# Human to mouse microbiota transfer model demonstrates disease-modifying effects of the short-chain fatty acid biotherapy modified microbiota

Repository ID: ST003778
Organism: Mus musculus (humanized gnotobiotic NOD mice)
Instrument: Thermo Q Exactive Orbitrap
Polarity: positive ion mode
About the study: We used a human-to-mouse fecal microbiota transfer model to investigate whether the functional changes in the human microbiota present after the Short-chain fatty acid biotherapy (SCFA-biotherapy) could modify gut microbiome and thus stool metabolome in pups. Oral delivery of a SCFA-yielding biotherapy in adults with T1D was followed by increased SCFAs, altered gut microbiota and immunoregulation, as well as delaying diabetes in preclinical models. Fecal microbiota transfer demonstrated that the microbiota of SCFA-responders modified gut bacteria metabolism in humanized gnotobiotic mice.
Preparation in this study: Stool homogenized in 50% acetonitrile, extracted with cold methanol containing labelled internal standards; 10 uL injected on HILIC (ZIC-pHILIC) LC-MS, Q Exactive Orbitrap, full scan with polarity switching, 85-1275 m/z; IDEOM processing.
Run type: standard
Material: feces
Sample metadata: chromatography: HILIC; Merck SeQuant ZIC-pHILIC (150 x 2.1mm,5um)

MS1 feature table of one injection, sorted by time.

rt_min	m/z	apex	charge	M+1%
5.28	186.1240	2.6e5	-	-
5.28	163.1331	1.8e5	-	-
5.28	101.0597	1.4e5	-	-
5.30	119.0686	4.4e5	-	-
5.30	144.0658	3.3e5	-	-
5.31	271.1815	4.8e5	-	-
5.31	395.2153	1.9e5	-	-
5.33	129.0913	1.7e5	-	-
5.33	159.0655	1.7e5	-	-
5.34	112.0870	5.3e5	-	-
5.34	335.1393	4.6e5	-	-
5.34	270.9499	4.3e5	-	-
5.34	272.0943	4.0e5	-	-
5.34	313.1766	3.2e5	-	-
5.34	128.9489	2.4e5	-	-
5.34	152.0708	2.3e5	-	-
5.36	117.0574	5.4e5	-	-
5.36	136.0218	2.1e5	-	-
5.36	185.1286	1.7e5	-	-
5.36	146.0138	1.6e5	-	-
5.37	147.0577	3.1e5	-	-
5.37	146.1066	2.7e5	-	-
5.37	365.2073	1.9e5	-	-
5.37	173.0808	1.8e5	-	-
5.39	270.9450	5.7e5	-	-
5.39	453.3771	2.4e5	-	-
5.39	129.1024	2.3e5	-	-
5.40	271.1759	7.0e5	-	-
5.40	269.0814	4.6e5	-	-
5.40	125.0711	4.0e5	-	-
5.40	101.0791	3.3e5	-	-
5.40	220.0252	2.9e5	-	-
5.40	111.0555	1.9e5	-	-
5.40	277.1808	1.4e5	-	-
5.42	148.0668	3.0e5	-	-
5.42	144.1386	2.4e5	-	-
5.42	216.0647	2.3e5	-	-
5.44	146.0482	5.9e5	-	-
5.44	270.0528	3.6e5	-	-
5.44	121.0285	2.2e5	-	-
5.45	192.1138	4.1e5	-	-
5.47	270.9365	4.5e5	-	-
5.47	160.0971	3.4e5	-	-
5.47	340.2378	2.7e5	-	-
5.47	140.0709	2.3e5	-	-
5.47	145.0285	2.1e5	-	-
5.47	215.0698	1.8e5	-	-
5.48	115.0948	3.3e5	-	-
5.48	144.0481	3.2e5	-	-
5.48	89.0710	2.4e5	-	-
5.48	215.0543	2.3e5	-	-
5.48	165.0662	2.2e5	-	-
5.48	153.0181	1.8e5	-	-
5.48	92.0424	1.4e5	-	-
5.50	148.0395	4.9e5	-	-
5.50	202.9221	2.3e5	-	-
5.50	185.1287	1.5e5	-	-
5.51	158.1542	3.3e5	-	-
5.51	478.1503	2.6e5	-	-
5.51	130.0500	2.2e5	-	-
5.51	184.1702	1.7e5	-	-
5.51	94.0651	1.6e5	-	-
5.53	172.0972	5.0e5	-	-
5.53	448.1302	2.9e5	-	-
5.53	150.0716	2.2e5	-	-
5.54	128.9490	2.1e5	-	-
5.54	147.0919	2.1e5	-	-
5.54	388.3945	1.9e5	-	-
5.54	208.0975	1.5e5	-	-
5.54	210.1119	1.4e5	-	-
5.56	612.1834	2.1e5	-	-
5.56	288.0949	1.7e5	-	-
5.56	196.0070	1.5e5	-	-
5.57	271.1245	3.2e5	-	-
5.57	123.0443	2.7e5	-	-
5.59	271.0033	8.0e5	-	-
5.59	150.0390	4.3e5	-	-
5.59	150.0762	4.3e5	-	-
5.59	272.0944	4.0e5	-	-
5.59	129.1024	1.8e5	-	-
5.59	253.0500	1.6e5	-	-
5.59	92.0430	1.4e5	-	-
5.61	113.0234	2.4e5	-	-
5.61	186.1242	2.3e5	-	-
5.62	236.0921	5.1e5	-	-
5.62	293.0419	2.6e5	-	-
5.62	126.0553	1.8e5	-	-
5.64	242.0162	4.1e5	-	-
5.64	155.0705	1.9e5	-	-
5.64	162.0223	1.8e5	-	-
5.64	165.0549	1.4e5	-	-
5.64	190.0863	1.3e5	-	-
5.65	384.9500	2.1e5	-	-
5.68	182.0683	4.1e5	-	-
5.68	300.9673	4.1e5	-	-
5.68	406.9317	2.3e5	-	-
5.68	195.1018	1.9e5	-	-
5.68	173.0797	1.8e5	-	-
5.68	179.1071	1.3e5	-	-
5.68	145.0284	1.2e5	-	-
5.70	367.0168	2.3e5	-	-
5.70	183.1019	1.8e5	-	-
5.70	90.0914	1.4e5	-	-
5.71	152.0599	4.5e5	-	-
5.71	384.2210	1.1e5	-	-
5.73	150.0348	4.8e5	-	-
5.73	150.0717	4.1e5	-	-
5.73	204.0872	2.2e5	-	-
5.73	182.0182	1.5e5	-	-
5.73	113.0710	1.5e5	-	-
5.73	193.1343	1.4e5	-	-
5.73	268.1307	1.1e5	-	-
5.74	133.0762	4.2e5	-	-
5.74	150.0045	2.0e5	-	-
5.74	149.1176	1.8e5	-	-
5.74	226.1080	1.3e5	-	-
5.74	349.7664	1.3e5	-	-
5.76	104.0707	7.3e5	-	-
5.76	271.1175	6.0e5	-	-
5.76	182.0952	4.8e5	-	-
5.76	107.0492	2.4e5	-	-
5.76	227.1643	1.4e5	-	-
5.76	143.0818	1.1e5	-	-
5.77	234.9956	6.7e5	-	-
5.77	126.0552	1.5e5	-	-
5.77	358.9200	1.1e5	-	-
5.79	168.0658	7.0e5	-	-
5.79	151.0526	4.5e5	-	-
5.79	433.1133	2.7e5	-	-
5.79	169.1268	2.2e5	-	-
5.79	243.1857	1.2e5	-	-
5.79	131.0342	1.1e5	-	-
5.81	152.1001	5.5e5	-	-
5.81	137.0711	1.7e5	-	-
5.81	208.0971	1.4e5	-	-
5.81	125.0961	1.2e5	-	-
5.82	93.0369	5.1e5	-	-
5.82	171.1207	1.6e5	-	-
5.82	268.8934	1.6e5	-	-
5.82	99.0442	1.3e5	-	-
5.82	214.1805	1.2e5	-	-
5.82	284.2222	1.1e5	-	-
5.82	100.1113	1.1e5	-	-
5.82	168.1137	1.1e5	-	-
5.84	102.0914	5.0e5	-	-
5.84	150.0079	2.4e5	-	-
5.85	150.0426	8.3e5	-	-
5.85	150.0347	6.3e5	-	-
5.85	150.0790	6.1e5	-	-
5.85	182.0545	4.0e5	-	-
5.85	182.1127	3.7e5	-	-
5.85	150.0280	2.2e5	-	-
5.85	151.0392	1.3e5	-	-
5.85	339.3455	1.2e5	-	-
5.87	182.0600	2.7e5	-	-
5.87	290.8845	1.3e5	-	-
5.87	100.1119	1.2e5	-	-
5.87	183.0663	1.2e5	-	-
5.88	150.0452	6.7e5	-	-
5.88	103.9555	3.8e5	-	-
5.90	150.1042	2.4e5	-	-
5.90	462.3511	1.5e5	-	-
5.90	182.1474	1.5e5	-	-
5.90	110.0601	1.3e5	-	-
5.90	682.5205	1.3e5	-	-
5.90	332.1867	1.2e5	-	-
5.90	384.2212	1.1e5	-	-
5.90	357.2829	1.1e5	-	-
5.93	130.9667	4.5e5	-	-
5.93	132.9650	2.2e5	-	-
5.93	120.0557	1.8e5	-	-
5.95	233.9153	6.8e5	-	-
5.95	235.9131	5.1e5	-	-
5.95	107.0703	1.5e5	-	-
5.96	105.9538	1.6e5	-	-
5.96	138.0917	1.1e5	-	-
5.98	177.1278	2.0e5	-	-
5.98	150.1009	1.1e5	-	-
5.99	464.8835	1.3e5	-	-
6.01	162.9294	2.1e5	-	-
6.07	319.8955	1.5e5	-	-
6.09	397.9602	2.1e5	-	-
6.09	380.8760	1.5e5	-	-
6.09	340.3387	1.2e5	-	-
6.10	290.8848	1.2e5	-	-
6.12	613.4166	1.1e5	-	-
6.13	498.3422	1.2e5	-	-
6.15	158.0967	1.1e5	-	-
6.15	302.5651	1.1e5	-	-
6.18	172.1700	1.1e5	-	-
6.20	277.7312	1.4e5	-	-
6.21	234.1856	1.5e5	-	-
6.21	143.0818	1.1e5	-	-
6.23	360.1813	1.4e5	-	-
6.23	292.8765	1.1e5	-	-
6.24	358.9181	1.1e5	-	-
6.24	91.0541	1.1e5	-	-
6.26	215.1756	1.4e5	-	-
6.31	340.1913	2.0e5	-	-
6.31	298.1323	1.4e5	-	-
6.32	453.4100	1.6e5	-	-
6.32	302.1966	1.1e5	-	-
6.40	298.0619	1.8e5	-	-
6.40	368.4260	1.2e5	-	-
6.40	157.0222	1.1e5	-	-
6.40	195.0657	1.0e5	-	-
6.43	427.3253	2.4e5	-	-
6.43	340.3285	1.6e5	-	-
6.43	96.0476	1.5e5	-	-
6.45	187.1446	1.4e5	-	-
6.46	103.0867	5.6e5	-	-
6.46	140.0820	1.1e5	-	-
6.48	229.1817	2.5e5	-	-
6.50	216.1599	1.2e5	-	-
6.51	426.3219	7.8e5	-	-
6.51	85.0640	1.7e5	-	-
6.51	300.2016	1.3e5	-	-
6.51	256.1770	1.2e5	-	-
6.53	697.5408	5.5e5	-	-
6.53	701.4939	5.2e5	-	-
6.53	235.9134	5.0e5	-	-
6.53	209.1653	2.3e5	-	-
6.53	335.1393	1.6e5	-	-
6.53	352.2526	1.3e5	-	-
6.53	244.1910	1.3e5	-	-
6.53	173.1653	1.1e5	-	-
6.54	155.0817	3.7e5	-	-
6.54	226.9048	1.6e5	-	-
6.54	431.2767	1.4e5	-	-
6.54	362.2416	1.0e5	-	-
6.56	240.1430	2.8e5	-	-
6.56	136.1124	2.4e5	-	-
6.56	96.0478	2.1e5	-	-
6.57	103.9556	2.6e5	-	-
6.57	86.0601	2.3e5	-	-
6.57	278.2122	2.2e5	-	-
6.57	453.4100	2.2e5	-	-
6.57	256.1656	1.9e5	-	-
6.57	179.1294	1.2e5	-	-
6.59	239.1279	5.8e5	-	-
6.59	472.3766	2.8e5	-	-
6.59	682.5202	2.5e5	-	-
6.59	453.2779	2.1e5	-	-
6.59	348.2575	1.4e5	-	-
6.59	151.0393	1.4e5	-	-
6.59	332.1863	1.2e5	-	-
6.59	147.9596	1.1e5	-	-
6.61	453.8454	8.3e5	-	-
6.61	227.1992	2.1e5	-	-
6.61	412.7962	1.9e5	-	-
6.61	169.0862	1.7e5	-	-
6.61	343.1540	1.4e5	-	-
6.61	292.8764	1.1e5	-	-
6.62	340.3027	3.7e5	-	-
6.62	184.9205	2.9e5	-	-
6.62	453.2403	1.6e5	-	-
6.62	207.0655	1.4e5	-	-
6.62	299.7128	1.4e5	-	-
6.62	227.1945	1.3e5	-	-
6.64	261.1212	2.5e5	-	-
6.64	227.1392	1.8e5	-	-
6.64	107.9669	1.8e5	-	-
6.64	227.1525	1.6e5	-	-
6.64	317.1537	1.4e5	-	-
6.64	224.0917	1.2e5	-	-
6.65	356.2571	1.2e5	-	-
6.67	96.0478	4.3e5	-	-
6.67	340.2259	2.7e5	-	-
6.67	213.1780	1.2e5	-	-
6.68	332.3313	4.8e5	-	-
6.68	283.1223	2.6e5	-	-
6.68	253.9238	1.7e5	-	-
6.68	548.8666	1.2e5	-	-
6.68	106.9717	1.1e5	-	-
6.70	208.0971	1.6e5	-	-
6.71	433.1139	3.2e5	-	-
6.71	135.0442	2.9e5	-	-
6.71	184.1336	1.6e5	-	-
6.71	392.2874	1.3e5	-	-
6.71	268.1309	1.2e5	-	-
6.73	252.1444	4.5e5	-	-
6.73	235.1178	4.4e5	-	-
6.73	275.0485	2.5e5	-	-
6.73	319.1077	1.6e5	-	-
6.73	204.0662	1.6e5	-	-
6.73	452.3563	1.2e5	-	-
6.73	232.1697	1.2e5	-	-
6.75	206.1392	8.0e5	-	-
6.75	413.7914	2.5e5	2	59
6.75	155.1182	2.1e5	-	-
6.75	340.2041	2.0e5	-	-
6.75	180.0691	1.7e5	-	-
6.75	342.2655	1.6e5	-	-
6.75	137.0709	1.4e5	-	-
6.75	302.5650	1.2e5	-	-
6.76	272.1282	6.5e5	1	21
6.76	298.0514	4.5e5	-	-
6.76	204.0873	3.3e5	-	-
6.76	173.0811	3.0e5	-	-
6.76	371.2646	2.1e5	-	-
6.76	220.1336	2.0e5	-	-
6.76	230.1026	1.8e5	-	-
6.76	163.0606	1.7e5	-	-
6.76	131.0341	1.6e5	-	-
6.76	219.1748	1.5e5	-	-
6.76	598.4172	1.5e5	-	-
6.76	168.1134	1.1e5	-	-
6.78	305.1290	8.3e5	1	32
6.78	242.0154	8.3e5	-	-
6.78	399.1056	8.1e5	1	19
6.78	394.1496	6.1e5	-	-
6.78	181.0976	5.2e5	-	-
6.78	509.1863	4.6e5	-	-
6.78	324.0935	4.3e5	-	-
6.78	142.0866	4.3e5	-	-
6.78	228.1232	4.1e5	-	-
6.78	345.0975	3.7e5	-	-
6.78	497.3380	3.0e5	-	-
6.78	127.0757	3.0e5	-	-
6.78	162.0225	2.9e5	-	-
6.78	118.0652	2.6e5	-	-
6.78	320.0794	2.5e5	-	-
6.78	702.4964	2.4e5	-	-
6.78	164.0568	2.4e5	-	-
6.78	284.3316	2.2e5	-	-
6.78	401.2477	2.0e5	-	-
6.78	137.0598	1.9e5	-	-
6.78	377.1235	1.9e5	-	-
6.78	526.3737	1.9e5	-	-
6.78	91.0540	1.7e5	-	-
6.78	119.0353	1.7e5	-	-
6.78	333.3343	1.6e5	-	-
6.78	257.1003	1.5e5	-	-
6.78	262.1045	1.4e5	-	-
6.78	187.0970	1.3e5	-	-
6.78	180.1025	1.3e5	-	-
6.78	202.0506	1.2e5	-	-
6.78	434.1164	1.2e5	-	-
6.78	213.1781	1.2e5	-	-
6.79	152.0709	8.2e5	-	-
6.79	250.0715	6.2e5	-	-
6.79	260.1858	6.0e5	-	-
6.79	413.2883	5.6e5	1	26
6.79	174.0554	2.8e5	-	-
6.79	155.0708	2.6e5	-	-
6.79	130.0654	2.2e5	-	-
6.79	198.1857	2.1e5	-	-
6.79	314.1807	1.9e5	-	-
6.79	188.0711	1.8e5	-	-
6.79	103.0213	1.6e5	-	-
6.79	270.0975	1.5e5	-	-
6.79	294.2074	1.4e5	-	-
6.79	197.1291	1.4e5	-	-
6.79	171.0641	1.3e5	-	-
6.79	218.1391	1.1e5	-	-
6.79	296.1134	1.1e5	-	-
6.81	376.1117	7.9e5	-	-
6.81	198.0766	7.6e5	-	-
6.81	157.0610	5.8e5	-	-
6.81	331.7557	3.5e5	-	-
6.81	132.1021	2.5e5	-	-
6.81	401.0749	2.5e5	-	-
6.81	340.1899	2.4e5	-	-
6.81	223.0405	2.0e5	-	-
6.81	394.1899	1.8e5	-	-
6.81	173.1288	1.4e5	-	-
6.82	96.0478	7.5e5	-	-
6.82	214.1805	4.3e5	-	-
6.82	117.0912	3.7e5	-	-
6.82	340.2166	3.6e5	-	-
6.82	187.0429	3.5e5	-	-
6.82	210.0765	3.0e5	-	-
6.82	145.0975	2.2e5	-	-
6.82	291.0074	2.2e5	-	-
6.82	134.0814	2.0e5	-	-
6.82	476.1252	1.9e5	-	-
6.82	131.0816	1.6e5	-	-
6.82	243.1706	1.5e5	-	-
6.82	125.0712	1.3e5	-	-
6.84	123.0442	7.0e5	-	-
6.84	159.1130	5.7e5	-	-
6.84	112.0871	5.7e5	-	-
6.84	286.0709	5.4e5	-	-
6.84	98.0714	5.4e5	-	-
6.84	277.1814	4.3e5	-	-
6.84	230.1393	3.7e5	-	-
6.84	161.0270	3.2e5	-	-
6.84	154.0979	2.4e5	-	-
6.84	111.0554	2.3e5	-	-
6.84	202.1079	2.3e5	-	-
6.84	127.0867	2.0e5	-	-
6.84	113.0711	1.8e5	-	-
6.84	212.9362	1.7e5	-	-
6.84	175.0962	1.2e5	-	-
6.84	204.1237	1.2e5	-	-
6.84	129.0660	1.1e5	-	-
6.85	212.9931	6.2e5	-	-
6.85	203.0819	3.0e5	-	-
6.85	246.2067	2.9e5	-	-
6.85	123.0386	2.8e5	-	-
